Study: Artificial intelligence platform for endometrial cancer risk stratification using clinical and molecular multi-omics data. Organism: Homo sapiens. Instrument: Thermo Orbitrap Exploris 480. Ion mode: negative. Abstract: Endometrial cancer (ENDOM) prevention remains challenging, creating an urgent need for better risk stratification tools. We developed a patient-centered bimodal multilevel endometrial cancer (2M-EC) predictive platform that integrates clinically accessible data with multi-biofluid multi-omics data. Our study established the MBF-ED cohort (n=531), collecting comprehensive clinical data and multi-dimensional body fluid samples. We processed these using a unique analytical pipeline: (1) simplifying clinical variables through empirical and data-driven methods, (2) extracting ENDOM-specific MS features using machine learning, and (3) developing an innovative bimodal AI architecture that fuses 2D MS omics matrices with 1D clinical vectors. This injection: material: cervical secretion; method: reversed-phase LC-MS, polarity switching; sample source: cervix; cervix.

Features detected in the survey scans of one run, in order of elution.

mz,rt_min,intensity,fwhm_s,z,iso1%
94.981,10.20,1.7e6,3,-,-
465.337,10.20,1.5e6,9,-,-
870.621,10.20,9.1e5,13,1,52
796.586,10.20,5.0e5,12,1,62
113.926,10.21,2.3e6,5,-,-
100.936,10.21,1.1e6,10,-,-
100.938,10.21,7.1e5,31,-,-
762.507,10.21,5.2e5,5,1,48
355.322,10.21,4.1e5,3,-,-
116.327,10.21,4.1e5,9,-,-
846.571,10.21,3.6e5,21,-,-
141.011,10.21,2.9e5,39,-,-
445.368,10.22,4.4e5,5,-,-
165.041,10.22,2.5e5,16,-,-
867.554,10.24,1.4e6,6,1,49
100.926,10.24,8.0e5,28,-,-
265.156,10.24,4.5e5,5,-,-
550.282,10.24,3.9e5,9,-,-
397.226,10.24,3.4e5,17,-,-
559.472,10.25,6.1e5,9,1,39
158.967,10.25,4.1e5,8,-,-
736.491,10.25,3.5e5,6,-,-
915.522,10.25,3.0e5,5,-,-
565.229,10.25,2.8e5,9,-,-
221.085,10.25,2.4e5,5,-,-
847.633,10.25,2.3e5,5,-,-
841.496,10.26,1.0e6,3,1,59
917.538,10.26,2.9e5,20,-,-
451.325,10.26,2.5e5,15,-,-
239.587,10.26,2.3e5,10,-,-
509.330,10.27,1.9e6,4,1,34
79.957,10.27,5.8e5,15,-,-
115.915,10.27,3.1e5,6,-,-
140.007,10.27,3.1e5,11,-,-
225.059,10.27,3.0e5,5,-,-
239.075,10.27,2.5e5,19,-,-
127.924,10.27,2.3e5,4,-,-
395.389,10.28,1.1e6,5,1,26
516.336,10.28,7.7e5,5,1,41
491.319,10.28,2.9e5,8,-,-
